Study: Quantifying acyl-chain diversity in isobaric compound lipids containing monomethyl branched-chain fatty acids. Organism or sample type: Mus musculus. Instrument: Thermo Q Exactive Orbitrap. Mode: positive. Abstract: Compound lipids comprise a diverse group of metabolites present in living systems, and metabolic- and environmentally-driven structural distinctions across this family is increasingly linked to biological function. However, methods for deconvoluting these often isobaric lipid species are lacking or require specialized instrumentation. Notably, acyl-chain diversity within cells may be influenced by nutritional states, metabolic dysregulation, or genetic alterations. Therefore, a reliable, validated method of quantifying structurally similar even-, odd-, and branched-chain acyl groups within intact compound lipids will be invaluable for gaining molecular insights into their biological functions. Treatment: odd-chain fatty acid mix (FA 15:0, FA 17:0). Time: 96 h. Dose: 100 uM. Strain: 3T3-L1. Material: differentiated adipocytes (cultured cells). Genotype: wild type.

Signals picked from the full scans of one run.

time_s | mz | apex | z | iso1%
1502 | 954.8478 | 1.0e6 | 1 | 92
1502 | 914.8173 | 9.2e5 | - | -
1502 | 968.8610 | 6.9e5 | 1 | 78
1502 | 1669.4314 | 6.6e5 | 1 | 56
1502 | 538.4902 | 4.4e5 | - | -
1502 | 1694.4448 | 4.0e5 | - | -
1503 | 881.6976 | 2.6e6 | 1 | 57
1503 | 927.7392 | 1.6e6 | 1 | 83
1503 | 892.7753 | 4.8e5 | - | -
1503 | 1696.4518 | 4.2e5 | - | -
1503 | 732.5531 | 6.4e5 | - | -
1503 | 215.1909 | 5.0e5 | - | -
1504 | 861.8416 | 1.3e6 | - | -
1504 | 1708.4593 | 1.1e6 | 1 | 103
1504 | 261.1479 | 4.6e5 | - | -
1505 | 1682.4438 | 2.1e6 | 1 | 113
1505 | 843.7453 | 9.3e5 | - | -
1505 | 399.3458 | 4.3e5 | - | -
1506 | 834.6474 | 3.7e6 | 1 | 61
1506 | 855.6830 | 3.6e6 | 1 | 68
1506 | 1656.4272 | 3.4e6 | 1 | 118
1507 | 901.7246 | 1.4e6 | 1 | 49
1507 | 533.4922 | 7.5e5 | - | -
1508 | 208.6871 | 1.6e6 | - | -
1508 | 1651.4739 | 1.4e6 | 1 | 108
1508 | 521.4920 | 1.2e6 | - | -
1508 | 804.7432 | 9.3e5 | - | -
1508 | 805.7484 | 8.3e5 | - | -
1509 | 1625.4592 | 2.8e6 | 1 | 93
1509 | 817.7284 | 2.4e6 | - | -
1509 | 548.4746 | 1.3e6 | - | -
1509 | 208.9378 | 8.2e5 | - | -
1509 | 841.7489 | 7.3e5 | - | -
1510 | 1630.4145 | 3.8e6 | 1 | 105
1510 | 809.8046 | 3.5e6 | - | -
1510 | 202.1832 | 1.4e6 | - | -
1510 | 700.6256 | 9.6e5 | - | -
1510 | 816.7041 | 9.3e5 | - | -
1510 | 522.4593 | 8.7e5 | - | -
1511 | 829.6662 | 3.0e6 | - | -
1511 | 791.7116 | 2.0e6 | - | -
1511 | 202.4340 | 7.8e5 | - | -
1511 | 313.2730 | 4.7e5 | - | -
1512 | 1604.3982 | 3.8e6 | 1 | 98
1512 | 896.8269 | 1.1e6 | - | -
1513 | 521.4561 | 2.2e6 | - | -
1513 | 1599.4392 | 2.1e6 | 1 | 130
1514 | 839.7888 | 3.9e6 | 1 | 25
1514 | 1578.3840 | 1.4e6 | 1 | 141
1514 | 1575.4313 | 7.4e5 | - | -
1515 | 787.6769 | 3.9e6 | 1 | 60
1515 | 663.4536 | 1.2e6 | - | -
1515 | 851.7104 | 1.0e6 | - | -
1515 | 870.8124 | 9.3e5 | 1 | 72
1515 | 481.4612 | 8.5e5 | - | -
1515 | 371.1006 | 6.2e5 | - | -
1515 | 866.7269 | 3.5e6 | 1 | 36
1515 | 950.8144 | 2.1e6 | 1 | 69
1515 | 830.6724 | 1.4e6 | - | -
1516 | 778.7286 | 2.2e6 | 1 | 65
1516 | 507.4767 | 1.3e6 | 1 | 46
1516 | 857.6866 | 5.2e5 | - | -
1516 | 804.7425 | 4.7e5 | - | -
1517 | 790.7264 | 1.7e6 | 1 | 57
1517 | 752.7119 | 1.4e6 | 1 | 56
1517 | 1682.4390 | 6.2e5 | - | -
1517 | 533.4558 | 5.5e5 | - | -
1519 | 493.4074 | 1.3e6 | - | -
1519 | 881.6967 | 7.2e5 | 1 | 67
1519 | 261.1480 | 5.5e5 | - | -
1520 | 450.3570 | 1.5e6 | 1 | 32
1520 | 509.4921 | 5.9e5 | 1 | 52
1520 | 448.3496 | 5.8e5 | - | -
1520 | 1644.4261 | 4.7e5 | 1 | 94
1520 | 1670.4427 | 4.4e5 | 1 | 93
1520 | 913.8031 | 2.8e6 | - | -
1520 | 436.3414 | 2.6e6 | 1 | 30
1520 | 929.7559 | 2.0e6 | 1 | 60
1520 | 891.7391 | 1.6e6 | 1 | 56
1520 | 764.7111 | 1.2e6 | 1 | 49
1520 | 413.2656 | 9.6e5 | 1 | 25
1520 | 954.8481 | 9.4e5 | 1 | 61
1520 | 952.8224 | 9.0e5 | 1 | 41
1520 | 507.4403 | 6.4e5 | - | -
1520 | 919.7158 | 4.9e5 | - | -
1520 | 1618.4112 | 3.8e5 | - | -
1521 | 903.7420 | 3.9e6 | 1 | 62
1521 | 492.4041 | 3.7e6 | - | -
1521 | 828.7117 | 1.7e6 | - | -
1521 | 968.8622 | 1.2e6 | 1 | 83
1521 | 982.8783 | 1.0e6 | 1 | 70
1521 | 940.8286 | 7.4e5 | 1 | 63
1521 | 995.8804 | 4.4e5 | - | -
1521 | 994.8793 | 4.4e5 | - | -
1521 | 843.6830 | 4.0e5 | - | -
1522 | 868.7746 | 3.6e6 | 1 | 67
1522 | 453.4294 | 4.0e5 | - | -
1523 | 895.7141 | 2.2e6 | 1 | 61
1523 | 1736.4898 | 1.9e6 | 1 | 88
1523 | 914.8109 | 1.6e6 | 1 | 78
1523 | 878.7274 | 1.5e6 | - | -
1523 | 906.7899 | 1.2e6 | 1 | 74
1523 | 956.8629 | 1.1e6 | 1 | 62
1523 | 942.8476 | 1.0e6 | 1 | 81
1524 | 798.7451 | 2.2e6 | 1 | 22
1524 | 604.5377 | 2.0e6 | 1 | 29
1524 | 938.8106 | 1.4e6 | 1 | 42
1524 | 218.9457 | 3.8e5 | - | -
1525 | 936.8004 | 3.2e6 | 1 | 71
1525 | 1710.4757 | 1.9e6 | 1 | 143
1525 | 218.6948 | 5.2e5 | - | -
1526 | 589.5182 | 1.6e6 | 1 | 49
1526 | 842.7583 | 1.2e6 | - | -
1526 | 874.7136 | 1.2e6 | - | -
1527 | 1684.4591 | 3.2e6 | 1 | 139
1527 | 869.6985 | 3.1e6 | 1 | 53
1527 | 1679.5047 | 2.8e6 | 1 | 126
1527 | 832.7443 | 2.2e6 | 1 | 64
1527 | 818.7584 | 1.3e6 | 1 | 52
1527 | 1706.5203 | 1.2e6 | - | -
1527 | 339.2886 | 4.9e5 | - | -
1528 | 831.7425 | 2.5e6 | - | -
1528 | 829.7974 | 2.2e6 | 1 | 50
1528 | 212.1910 | 1.6e6 | - | -
1528 | 535.5078 | 1.5e6 | - | -
1529 | 561.4873 | 1.2e6 | - | -
1529 | 212.4417 | 9.1e5 | - | -
1529 | 547.5071 | 6.4e5 | - | -
1529 | 265.2521 | 4.8e5 | - | -
1531 | 1653.4899 | 3.0e6 | 1 | 129
1531 | 536.5115 | 1.2e6 | - | -
1532 | 1658.4439 | 2.5e6 | - | -
1532 | 843.6833 | 3.9e6 | 1 | 62
1532 | 535.4718 | 3.4e6 | 1 | 48
1532 | 805.7272 | 2.2e6 | - | -
1532 | 205.6872 | 2.1e6 | - | -
1532 | 205.9380 | 9.9e5 | - | -
1533 | 854.7590 | 3.8e6 | 1 | 62
1533 | 910.8402 | 1.3e6 | - | -
1533 | 509.4927 | 1.0e6 | - | -
1534 | 1606.4146 | 2.1e6 | - | -
1534 | 866.7599 | 1.7e6 | - | -
1534 | 313.2731 | 9.5e5 | - | -
1534 | 601.5185 | 9.0e5 | - | -
1535 | 884.8273 | 1.2e6 | - | -
1536 | 521.4921 | 3.6e6 | - | -
1536 | 1601.4589 | 2.1e6 | 1 | 120
1536 | 909.8570 | 9.0e5 | - | -
1537 | 792.7427 | 3.1e6 | 1 | 73
1537 | 1607.4176 | 2.9e6 | 1 | 57
1538 | 547.4714 | 3.8e6 | 1 | 36
1538 | 766.7271 | 2.6e6 | 1 | 56
1538 | 817.6690 | 1.1e6 | - | -
1538 | 1581.4002 | 9.2e5 | - | -
1538 | 819.7635 | 5.0e5 | - | -
1538 | 880.7396 | 2.7e6 | - | -
1538 | 495.4763 | 1.2e6 | 1 | 50
1540 | 521.4558 | 2.9e6 | 1 | 31
1540 | 832.7375 | 2.7e6 | 1 | 63
1540 | 732.5527 | 2.5e6 | - | -
1540 | 780.7049 | 2.5e6 | - | -
1540 | 793.7111 | 2.4e6 | - | -
1540 | 782.7214 | 2.2e6 | 1 | 47
1540 | 663.4529 | 1.6e6 | 1 | 36
1540 | 766.6905 | 1.3e6 | - | -
1540 | 872.7686 | 1.1e6 | - | -
1540 | 565.5659 | 7.8e5 | - | -
1540 | 507.4765 | 6.5e5 | - | -
1540 | 493.4609 | 6.1e5 | - | -
1540 | 764.5734 | 5.4e5 | - | -
1540 | 768.7363 | 3.9e5 | - | -
1541 | 778.7270 | 3.8e6 | 1 | 43
1541 | 479.3917 | 2.5e6 | - | -
1541 | 1646.4455 | 5.5e5 | 1 | 80
1541 | 481.4609 | 5.0e5 | - | -
1541 | 749.6998 | 4.7e5 | - | -
1541 | 909.8078 | 4.7e5 | - | -
1541 | 1711.4766 | 4.3e5 | - | -
1541 | 895.7131 | 4.3e5 | - | -
1541 | 494.4103 | 3.6e5 | - | -
1542 | 280.1619 | 9.9e5 | - | -
1542 | 523.5074 | 8.9e5 | 1 | 33
1542 | 240.2681 | 6.4e5 | - | -
1542 | 448.3496 | 5.3e5 | - | -
1542 | 435.3210 | 3.5e5 | - | -
1543 | 938.8155 | 3.9e6 | 1 | 70
1543 | 905.7573 | 1.8e6 | 1 | 56
1543 | 917.7580 | 1.4e6 | 1 | 73
1543 | 740.7114 | 6.3e5 | 1 | 48
1543 | 1672.4596 | 4.7e5 | 1 | 106
1544 | 413.2654 | 9.1e5 | 1 | 32
1544 | 752.7112 | 4.8e5 | - | -
1544 | 943.7716 | 4.8e5 | - | -
1544 | 920.8104 | 4.1e5 | - | -
1544 | 806.7216 | 2.8e6 | - | -
1544 | 436.3415 | 2.3e6 | 1 | 37
1544 | 847.7581 | 2.0e6 | - | -
1544 | 795.7260 | 1.9e6 | - | -
1544 | 792.7065 | 1.4e6 | - | -
1544 | 830.7583 | 1.1e6 | 1 | 77
